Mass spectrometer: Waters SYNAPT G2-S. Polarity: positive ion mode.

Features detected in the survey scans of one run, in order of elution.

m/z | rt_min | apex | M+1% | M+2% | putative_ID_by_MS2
256.9795 | 11.51 | 7.2e4 | - | - |
381.0784 | 11.51 | 6.2e4 | - | - |
142.9483 | 11.51 | 5.2e4 | - | - |
206.9404 | 11.51 | 1.5e4 | - | - |
401.2134 | 11.51 | 1.4e4 | - | - |
234.9975 | 11.57 | 4.2e4 | - | - |
368.0222 | 11.57 | 3.3e4 | - | - |
354.1385 | 11.57 | 1.2e4 | - | - |
364.1204 | 11.66 | 6.8e4 | 8 | - |
380.0941 | 11.66 | 3.9e4 | 11 | - |
191.0765 | 11.66 | 1.8e4 | - | - |
120.9666 | 11.66 | 1.3e4 | - | - |
428.0353 | 11.72 | 2.2e5 | 11 | - |
450.0172 | 11.72 | 1.0e5 | - | - |
136.0619 | 11.72 | 4.4e4 | - | - |
324.0446 | 11.72 | 3.4e4 | - | - |
484.2750 | 11.72 | 2.8e4 | 29 | - |
253.0082 | 11.72 | 2.8e4 | - | - |
242.6415 | 11.72 | 9.4e3 | 24 | - |
758.2183 | 11.72 | 9.3e3 | 69 | 62 |
177.1234 | 11.72 | 8.1e3 | - | - |
130.0866 | 11.80 | 3.6e4 | - | - |
301.1518 | 11.80 | 8.6e3 | - | - |
246.0793 | 11.80 | 8.4e3 | - | - |
489.1132 | 11.86 | 5.5e5 | - | - | Citicoline, C14H26N4O11P2 [M+H]+
511.0950 | 11.86 | 1.6e5 | - | - |
342.1389 | 11.86 | 6.3e4 | - | - |
184.0732 | 11.86 | 4.3e4 | - | - |
664.1701 | 11.92 | 5.5e6 | - | - |
283.0185 | 11.92 | 1.9e5 | - | - |
346.0403 | 11.92 | 8.6e4 | - | - |
265.0079 | 11.92 | 6.2e4 | - | - |
457.1674 | 11.92 | 5.6e4 | - | - |
130.0503 | 11.92 | 4.3e4 | - | - |
112.0509 | 11.92 | 3.6e4 | - | - |
305.0004 | 11.92 | 2.7e4 | - | - |
825.4002 | 12.01 | 1.6e4 | - | - |
152.0572 | 12.07 | 7.1e5 | - | - |
568.1834 | 12.16 | 2.6e4 | - | - |
422.2232 | 12.16 | 1.5e4 | - | - |
428.0356 | 12.22 | 2.4e5 | 11 | - |
239.1500 | 12.22 | 9.7e4 | - | - |
299.0132 | 12.22 | 3.7e4 | - | - |
812.4031 | 12.22 | 2.9e4 | - | - |
450.0174 | 12.22 | 2.8e4 | - | - |
508.0017 | 12.30 | 2.7e5 | 11 | - |
283.0186 | 12.30 | 2.2e5 | 6 | - |
529.9829 | 12.30 | 6.3e4 | - | - |
136.0620 | 12.30 | 4.2e4 | - | - |
410.0250 | 12.30 | 2.7e4 | - | - |
298.9923 | 12.30 | 1.8e4 | - | - |
127.0391 | 12.30 | 1.2e4 | - | - |
416.2227 | 12.30 | 1.0e4 | - | - |
109.0287 | 12.30 | 1.0e4 | - | - |
664.7832 | 12.36 | 2.8e4 | 74 | - |
584.1571 | 12.36 | 9.8e3 | - | - |
206.1517 | 12.36 | 7.4e3 | 32 | - |
427.0941 | 12.43 | 5.2e4 | - | - |
298.0521 | 12.43 | 2.2e4 | - | - |
276.1546 | 12.43 | 1.5e4 | - | - |
613.1583 | 12.51 | 7.7e6 | 34 | 17 |
484.1157 | 12.51 | 1.9e6 | 17 | 10 |
355.0736 | 12.51 | 8.5e5 | - | - |
635.1391 | 12.51 | 3.8e5 | 21 | 11 |
538.1256 | 12.51 | 3.0e5 | - | - | C18H28N5O10S2+
651.1131 | 12.51 | 2.6e5 | 22 | 17 |
595.1468 | 12.51 | 2.4e5 | - | - |
130.0503 | 12.51 | 2.2e5 | - | - |
307.0827 | 12.51 | 2.0e5 | - | - |
409.0836 | 12.51 | 1.9e5 | - | - |
231.0434 | 12.51 | 1.5e5 | - | - |
308.0887 | 12.51 | 1.0e5 | - | - |
775.2091 | 12.51 | 7.5e4 | 31 | - |
298.5693 | 12.51 | 7.4e4 | - | - |
357.0703 | 12.51 | 7.0e4 | - | - |
275.5665 | 12.51 | 6.3e4 | - | - |
243.0430 | 12.51 | 3.7e4 | - | - |
550.1257 | 12.51 | 3.7e4 | - | - |
348.0696 | 12.51 | 3.6e4 | - | - |
177.0330 | 12.51 | 3.1e4 | - | - |
179.0486 | 12.51 | 2.8e4 | - | - |
246.1808 | 12.51 | 9.2e3 | - | - |
848.4020 | 12.51 | 7.6e3 | - | - |
486.1807 | 12.57 | 1.6e4 | - | - |
325.1126 | 12.57 | 1.3e4 | - | - |
504.1913 | 12.57 | 1.2e4 | - | - |
526.1723 | 12.57 | 1.2e4 | - | - |
542.1459 | 12.57 | 9.2e3 | - | - |
527.1568 | 12.66 | 1.1e6 | 18 | 4 |
543.1306 | 12.66 | 7.6e5 | 17 | 10 |
848.2497 | 12.80 | 1.3e4 | - | - |
848.0570 | 12.80 | 7.6e3 | - | - |
232.0369 | 12.86 | 2.5e4 | - | - |
151.0868 | 12.86 | 1.4e4 | - | - |
249.0631 | 12.86 | 1.0e4 | - | - |
431.2342 | 12.93 | 1.6e4 | - | - |
184.0736 | 13.01 | 4.3e6 | 5 | 1 | C5H15NO4P+
104.1074 | 13.01 | 2.7e5 | - | - |
125.0002 | 13.01 | 2.5e5 | - | - |
262.0502 | 13.01 | 4.8e4 | - | - |
222.0289 | 13.01 | 2.8e4 | - | - |
206.0551 | 13.01 | 2.6e4 | - | - |
166.0629 | 13.01 | 2.2e4 | - | - |
272.0887 | 13.07 | 1.7e4 | - | - |
250.0931 | 13.15 | 3.3e4 | - | - |
399.1433 | 13.15 | 1.4e4 | - | - |
298.0962 | 13.15 | 1.2e4 | - | - |
383.0126 | 13.15 | 8.3e3 | - | - |
759.3714 | 13.42 | 1.3e4 | - | - |
787.2540 | 13.42 | 1.0e4 | - | - |
328.6948 | 13.51 | 9.4e3 | - | - |
488.2553 | 13.51 | 8.5e3 | - | - |
746.2078 | 13.72 | 3.2e4 | - | - |
730.2352 | 13.72 | 1.7e4 | 33 | - |
848.4805 | 13.72 | 8.9e3 | - | - |
704.1978 | 13.80 | 3.6e4 | - | - |
666.2420 | 13.80 | 2.2e4 | - | - |
298.1862 | 13.80 | 1.1e4 | - | - |
842.0004 | 13.80 | 8.2e3 | - | - |
705.1813 | 13.86 | 6.3e5 | 22 | 11 |
689.2076 | 13.86 | 3.9e5 | 24 | 7 |
839.3462 | 13.86 | 3.0e4 | - | - |
763.2740 | 13.86 | 2.8e4 | - | - |
730.1329 | 13.86 | 2.3e4 | - | - |
730.2192 | 13.86 | 1.6e4 | - | - |
762.9990 | 13.86 | 1.4e4 | - | - |
785.7926 | 13.86 | 1.4e4 | - | - |
239.1132 | 13.86 | 1.2e4 | - | - |
799.3713 | 13.86 | 1.0e4 | - | - |
841.2479 | 13.86 | 1.0e4 | - | - |
786.1917 | 13.86 | 9.7e3 | - | - |
832.4042 | 13.86 | 9.4e3 | - | - |
766.8808 | 13.86 | 7.9e3 | - | - |
841.1031 | 13.86 | 7.6e3 | 131 | - |
839.4023 | 13.92 | 4.5e4 | 14 | 28 |
799.4788 | 13.92 | 4.4e4 | - | - |
839.4524 | 13.92 | 4.1e4 | - | - |
839.5523 | 13.92 | 4.0e4 | - | - |
799.5245 | 13.92 | 3.9e4 | 22 | - |
799.4306 | 13.92 | 3.5e4 | - | - |
839.6020 | 13.92 | 3.5e4 | - | - |
763.1835 | 13.92 | 3.4e4 | - | - |
839.5012 | 13.92 | 3.4e4 | - | - |
763.3672 | 13.92 | 3.2e4 | - | - |
799.3825 | 13.92 | 3.1e4 | - | - |
839.3022 | 13.92 | 2.9e4 | - | - |
730.0442 | 13.92 | 2.7e4 | - | - |
839.2515 | 13.92 | 2.4e4 | - | - |
730.1764 | 13.92 | 2.4e4 | - | - |
763.4081 | 13.92 | 2.1e4 | - | - |
799.3343 | 13.92 | 2.1e4 | 154 | - |
799.7658 | 13.92 | 1.7e4 | - | - |
729.9568 | 13.92 | 1.6e4 | - | - |
785.9930 | 13.92 | 1.3e4 | - | - |
785.5904 | 13.92 | 1.2e4 | - | - |
839.6949 | 13.92 | 1.1e4 | - | - |
839.8121 | 13.92 | 1.0e4 | - | - |
841.2065 | 13.92 | 9.5e3 | - | - |
792.2425 | 13.92 | 9.0e3 | - | - |
801.4283 | 13.92 | 7.7e3 | - | - |
841.3553 | 13.92 | 7.4e3 | - | - |
808.8448 | 14.01 | 2.9e4 | - | - |
808.8937 | 14.01 | 2.7e4 | - | - |
808.7413 | 14.01 | 2.6e4 | 19 | - |
808.7913 | 14.01 | 2.6e4 | - | - |
808.6965 | 14.01 | 2.5e4 | - | - |
808.9928 | 14.01 | 2.0e4 | - | - |
809.0455 | 14.01 | 1.5e4 | 39 | - |
770.4713 | 14.01 | 1.3e4 | - | - |
770.3752 | 14.01 | 1.2e4 | - | - |
808.6463 | 14.01 | 1.1e4 | - | - |
809.0990 | 14.01 | 7.4e3 | - | - |
761.8386 | 14.30 | 1.5e4 | - | - |
761.9816 | 14.30 | 1.5e4 | - | - |
762.2702 | 14.30 | 1.2e4 | - | - |
761.6944 | 14.30 | 1.1e4 | - | - |
762.1228 | 14.30 | 9.3e3 | - | - |
762.4104 | 14.30 | 8.7e3 | - | - |
814.5439 | 14.30 | 7.4e3 | - | - |
762.2622 | 14.36 | 8.4e3 | - | - |
770.7292 | 14.42 | 3.0e4 | - | - |
660.9125 | 14.42 | 1.9e4 | - | - |
660.7688 | 14.42 | 1.9e4 | - | - |
771.0633 | 14.42 | 1.7e4 | - | - |
661.0553 | 14.42 | 1.3e4 | - | - |
661.1992 | 14.42 | 7.7e3 | - | - |
770.5618 | 14.50 | 2.4e4 | 91 | - |
660.6263 | 14.50 | 1.5e4 | - | - |
770.3969 | 14.50 | 1.0e4 | 76 | - |
613.1565 | 14.71 | 1.2e4 | 28 | - |
765.0851 | 14.86 | 1.4e4 | - | - |
829.0549 | 14.86 | 1.0e4 | - | - |
746.5424 | 14.86 | 1.0e4 | - | - |
688.9639 | 14.86 | 8.7e3 | - | - |
763.4080 | 14.86 | 8.2e3 | - | - |
746.3799 | 14.92 | 2.4e4 | - | - |
814.2343 | 14.92 | 2.3e4 | - | - |
746.2986 | 14.92 | 2.2e4 | - | - |
814.0502 | 14.92 | 2.1e4 | - | - |
814.1417 | 14.92 | 2.1e4 | - | - |
